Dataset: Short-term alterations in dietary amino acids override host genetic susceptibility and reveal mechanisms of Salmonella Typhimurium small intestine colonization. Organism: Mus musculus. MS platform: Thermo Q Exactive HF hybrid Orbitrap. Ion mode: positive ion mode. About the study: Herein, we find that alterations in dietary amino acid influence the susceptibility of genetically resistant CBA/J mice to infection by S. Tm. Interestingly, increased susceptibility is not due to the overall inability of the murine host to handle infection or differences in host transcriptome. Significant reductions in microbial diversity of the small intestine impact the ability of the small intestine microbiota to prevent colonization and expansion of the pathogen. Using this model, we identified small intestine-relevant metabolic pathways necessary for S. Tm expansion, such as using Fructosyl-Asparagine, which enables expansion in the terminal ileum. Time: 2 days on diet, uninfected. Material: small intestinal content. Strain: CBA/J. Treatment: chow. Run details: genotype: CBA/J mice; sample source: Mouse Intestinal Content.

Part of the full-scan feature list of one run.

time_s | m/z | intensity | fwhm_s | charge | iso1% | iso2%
231 | 533.268 | 8.8e5 | 2 | - | - | -
231 | 537.337 | 4.6e5 | 15 | - | - | -
233 | 534.354 | 1.1e6 | 2 | - | - | -
233 | 533.263 | 5.4e5 | 6 | - | - | -
234 | 263.142 | 1.0e6 | 4 | - | - | -
234 | 534.307 | 6.6e5 | 2 | - | - | -
234 | 427.291 | 1.9e6 | 9 | - | - | -
234 | 316.223 | 1.1e6 | 11 | - | - | -
235 | 538.280 | 1.0e6 | 39 | - | - | -
235 | 531.310 | 2.7e6 | 11 | - | - | -
235 | 103.838 | 2.1e6 | 8 | - | - | -
235 | 103.837 | 1.2e6 | 5 | - | - | -
236 | 539.284 | 5.3e5 | 4 | - | - | -
236 | 207.207 | 2.3e6 | 4 | 1 | 19 | -
236 | 532.314 | 7.2e5 | 12 | - | - | -
236 | 228.069 | 4.6e5 | 7 | - | - | -
237 | 104.377 | 2.0e6 | 8 | - | - | -
238 | 364.223 | 2.3e6 | 5 | 1 | 25 | -
238 | 749.343 | 2.0e6 | 9 | - | - | -
238 | 265.155 | 2.4e6 | 5 | - | - | -
238 | 336.137 | 1.4e6 | 6 | 1 | 27 | -
238 | 298.114 | 1.3e6 | 6 | - | - | -
238 | 512.344 | 6.2e5 | 5 | 1 | 35 | -
238 | 74.096 | 1.5e6 | 5 | - | - | -
238 | 570.329 | 6.5e5 | 12 | - | - | -
239 | 447.092 | 7.6e5 | 7 | - | - | -
239 | 377.145 | 1.1e6 | 7 | - | - | -
239 | 750.347 | 8.2e5 | 9 | - | - | -
239 | 304.165 | 6.5e5 | 6 | - | - | -
240 | 561.357 | 1.1e6 | 9 | - | - | -
240 | 485.344 | 9.6e5 | 3 | - | - | -
241 | 74.096 | 2.0e6 | 4 | - | - | -
241 | 422.276 | 1.1e6 | 4 | 1 | 23 | -
241 | 570.397 | 6.0e5 | 5 | - | - | -
243 | 746.462 | 4.7e5 | 8 | 1 | 60 | -
243 | 213.102 | 5.5e5 | 6 | - | - | -
243 | 574.352 | 3.5e6 | 7 | 1 | 34 | 4
243 | 533.306 | 5.2e5 | 3 | - | - | -
244 | 92.037 | 8.6e5 | 11 | 1 | 10 | -
244 | 76.076 | 9.4e5 | 2 | - | - | -
245 | 76.076 | 1.0e6 | 3 | - | - | -
245 | 614.351 | 2.9e6 | 9 | 1 | 33 | 6
245 | 560.376 | 5.3e5 | 8 | - | - | -
246 | 502.323 | 9.9e5 | 10 | - | - | -
247 | 374.276 | 6.5e5 | 10 | 1 | 24 | -
247 | 346.234 | 5.4e5 | 8 | - | - | -
247 | 92.037 | 8.3e5 | 36 | - | - | -
247 | 289.223 | 9.6e5 | 12 | - | - | -
248 | 462.213 | 5.4e5 | 8 | - | - | -
249 | 450.139 | 6.4e5 | 7 | 1 | 24 | -
249 | 293.113 | 6.8e5 | 6 | 1 | 16 | -
249 | 196.097 | 7.2e5 | 8 | - | - | -
250 | 519.310 | 2.6e6 | 11 | - | - | -
250 | 493.302 | 7.2e5 | 8 | 1 | 28 | -
250 | 502.283 | 4.7e5 | 10 | 1 | 29 | -
250 | 797.468 | 2.6e6 | 8 | 1 | 47 | 13
250 | 565.155 | 2.4e6 | 9 | 1 | 30 | 7
250 | 496.273 | 4.8e5 | 15 | - | - | -
251 | 140.071 | 2.0e6 | 2 | - | - | -
251 | 112.050 | 1.4e6 | 2 | - | - | -
251 | 520.313 | 7.2e5 | 12 | 1 | 18 | -
252 | 302.207 | 6.9e5 | 9 | - | - | -
252 | 286.140 | 1.3e6 | 11 | - | - | -
252 | 556.298 | 1.9e6 | 17 | 1 | 26 | 5
253 | 160.108 | 7.3e5 | 5 | 1 | 7 | -
253 | 102.128 | 5.9e5 | 127 | - | - | -
253 | 336.138 | 1.6e6 | 7 | - | - | -
254 | 232.174 | 3.0e6 | 3 | - | - | -
254 | 112.050 | 2.8e6 | 3 | - | - | -
254 | 102.091 | 4.6e5 | 7 | 1 | 8 | -
254 | 362.192 | 8.9e5 | 6 | - | - | -
255 | 84.081 | 1.7e6 | 8 | 1 | 7 | -
255 | 86.097 | 7.4e5 | 6 | 1 | 8 | -
255 | 401.276 | 6.7e5 | 7 | 1 | 20 | -
255 | 592.355 | 6.2e5 | 5 | 1 | 28 | 8
255 | 434.326 | 6.1e5 | 9 | - | - | -
255 | 786.461 | 5.6e5 | 6 | 1 | 44 | -
255 | 253.152 | 4.8e5 | 6 | 1 | 11 | -
255 | 112.050 | 3.0e6 | 6 | 1 | 5 | -
255 | 618.303 | 1.4e6 | 8 | 1 | 31 | -
255 | 372.176 | 7.7e5 | 5 | 1 | 17 | -
255 | 383.192 | 5.1e5 | 8 | 1 | 19 | -
255 | 428.218 | 4.7e5 | 6 | 1 | 28 | -
255 | 494.812 | 6.0e5 | 2 | 1 | 11 | -
255 | 130.098 | 5.4e5 | 37 | - | - | -
255 | 461.333 | 1.2e6 | 4 | - | - | -
256 | 114.066 | 1.6e6 | 19 | 1 | 5 | -
256 | 304.175 | 1.5e6 | 6 | 1 | 16 | -
256 | 578.280 | 7.1e5 | 14 | - | - | -
256 | 154.072 | 7.7e5 | 10 | - | - | -
257 | 270.192 | 2.2e6 | 8 | 1 | 13 | -
257 | 549.320 | 1.0e6 | 14 | 1 | 31 | -
257 | 228.098 | 5.3e5 | 14 | 1 | 10 | -
258 | 359.135 | 1.3e6 | 7 | 1 | 19 | -
258 | 316.223 | 1.1e6 | 9 | 1 | 18 | -
258 | 230.102 | 1.1e6 | 7 | 1 | 11 | -
258 | 617.366 | 6.9e5 | 8 | 1 | 33 | -
259 | 413.276 | 1.4e6 | 9 | 1 | 20 | -
259 | 132.113 | 9.8e5 | 7 | - | - | -
260 | 90.092 | 6.2e5 | 7 | - | - | -
